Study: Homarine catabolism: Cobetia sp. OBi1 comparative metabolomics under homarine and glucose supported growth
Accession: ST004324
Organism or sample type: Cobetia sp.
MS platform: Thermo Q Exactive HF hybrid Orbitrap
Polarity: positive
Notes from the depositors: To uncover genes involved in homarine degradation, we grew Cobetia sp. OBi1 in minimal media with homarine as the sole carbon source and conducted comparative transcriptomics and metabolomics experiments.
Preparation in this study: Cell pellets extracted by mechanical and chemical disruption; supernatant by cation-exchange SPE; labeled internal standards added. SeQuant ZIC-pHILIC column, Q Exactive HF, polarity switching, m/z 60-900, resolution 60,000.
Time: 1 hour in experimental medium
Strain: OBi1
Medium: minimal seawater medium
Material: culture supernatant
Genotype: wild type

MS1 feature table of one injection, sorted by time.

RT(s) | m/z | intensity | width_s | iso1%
151 | 227.212 | 2.1e4 | 10 | -
152 | 71.050 | 2.7e4 | 67 | -
152 | 114.067 | 2.7e4 | 84 | -
152 | 141.091 | 2.1e4 | 5 | -
152 | 117.111 | 2.1e4 | 8 | -
152 | 219.048 | 1.9e4 | 17 | -
152 | 275.118 | 1.9e4 | 4 | -
153 | 216.096 | 2.7e4 | 30 | -
153 | 213.160 | 2.4e4 | 29 | -
153 | 536.166 | 2.1e4 | 9 | -
154 | 227.443 | 2.7e4 | 14 | -
154 | 94.046 | 1.9e4 | 7 | -
155 | 105.045 | 7.3e4 | 16 | -
155 | 165.066 | 2.4e4 | 20 | -
155 | 254.160 | 1.8e4 | 5 | -
156 | 143.040 | 2.2e4 | 5 | -
157 | 155.082 | 2.7e4 | 13 | -
157 | 62.983 | 2.1e4 | 5 | -
157 | 141.066 | 2.0e4 | 11 | -
158 | 282.031 | 2.3e4 | 5 | -
158 | 124.097 | 1.9e4 | 5 | -
159 | 243.207 | 2.4e4 | 31 | -
159 | 134.072 | 2.2e4 | 9 | -
159 | 187.087 | 2.1e4 | 25 | -
159 | 100.040 | 2.1e4 | 16 | -
159 | 128.144 | 1.9e4 | 7 | -
160 | 136.062 | 2.4e4 | 9 | -
160 | 144.081 | 2.3e4 | 15 | -
160 | 258.280 | 2.1e4 | 17 | -
160 | 214.984 | 2.0e4 | 12 | -
161 | 123.056 | 9.8e4 | 25 | -
161 | 536.166 | 2.6e4 | 17 | -
161 | 166.050 | 2.4e4 | 50 | -
161 | 135.056 | 2.1e4 | 13 | -
161 | 256.166 | 2.0e4 | 10 | -
161 | 183.113 | 1.9e4 | 17 | -
162 | 147.056 | 1.2e5 | 38 | -
162 | 164.137 | 3.0e4 | 40 | -
162 | 431.385 | 2.7e4 | 51 | -
162 | 297.042 | 2.6e4 | 6 | -
162 | 173.071 | 2.6e4 | 43 | -
162 | 406.057 | 2.2e4 | 17 | -
163 | 342.108 | 4.0e4 | 101 | -
163 | 180.982 | 2.3e4 | 19 | -
163 | 128.954 | 2.2e4 | 16 | -
163 | 197.129 | 1.7e4 | 17 | -
164 | 105.045 | 7.7e4 | 6 | -
164 | 127.074 | 5.9e4 | 6 | -
164 | 227.437 | 2.6e4 | 47 | -
164 | 117.066 | 2.1e4 | 15 | -
164 | 198.124 | 2.0e4 | 8 | -
164 | 229.200 | 1.7e4 | 11 | -
165 | 153.103 | 2.6e4 | 24 | -
166 | 213.065 | 2.5e4 | 21 | -
166 | 420.215 | 1.9e4 | 6 | -
166 | 152.107 | 2.1e4 | 15 | -
166 | 261.121 | 2.0e4 | 23 | -
166 | 125.060 | 2.0e4 | 10 | -
166 | 126.128 | 1.8e4 | 7 | -
166 | 194.154 | 1.8e4 | 8 | -
167 | 340.084 | 7.1e4 | 4 | -
167 | 338.093 | 2.8e4 | 18 | -
167 | 663.455 | 2.7e4 | 95 | -
167 | 709.516 | 2.4e4 | 30 | -
167 | 204.124 | 2.4e4 | 12 | -
167 | 183.102 | 2.0e4 | 6 | -
167 | 156.150 | 1.9e4 | 7 | -
167 | 314.148 | 1.6e4 | 11 | -
168 | 159.113 | 2.7e4 | 11 | -
168 | 219.171 | 2.4e4 | 30 | -
168 | 231.077 | 2.2e4 | 18 | -
168 | 150.086 | 1.9e4 | 6 | -
168 | 384.979 | 1.8e4 | 16 | -
168 | 489.088 | 1.8e4 | 19 | -
169 | 125.083 | 1.5e5 | 29 | -
169 | 167.093 | 1.1e5 | 34 | -
169 | 302.306 | 4.5e4 | 9 | -
169 | 140.127 | 3.7e4 | 35 | -
169 | 282.031 | 3.1e4 | 16 | -
169 | 153.077 | 2.9e4 | 54 | -
169 | 340.349 | 2.5e4 | 25 | -
169 | 157.098 | 2.2e4 | 10 | -
169 | 400.993 | 2.1e4 | 10 | -
169 | 228.124 | 1.8e4 | 8 | -
170 | 240.104 | 6.1e4 | 17 | -
170 | 288.944 | 3.3e4 | 27 | -
170 | 165.103 | 2.0e4 | 19 | -
170 | 115.051 | 1.8e4 | 4 | -
171 | 334.311 | 2.4e4 | 7 | -
171 | 275.118 | 2.2e4 | 13 | -
171 | 330.264 | 2.1e4 | 31 | -
171 | 171.138 | 1.7e4 | 8 | -
171 | 89.035 | 1.7e4 | 12 | -
172 | 126.078 | 4.1e4 | 18 | -
172 | 210.197 | 3.3e4 | 94 | -
172 | 279.020 | 3.3e4 | 28 | -
172 | 101.060 | 2.8e4 | 47 | -
172 | 193.134 | 2.7e4 | 12 | -
172 | 154.098 | 1.9e4 | 7 | -
172 | 133.076 | 1.7e4 | 16 | -
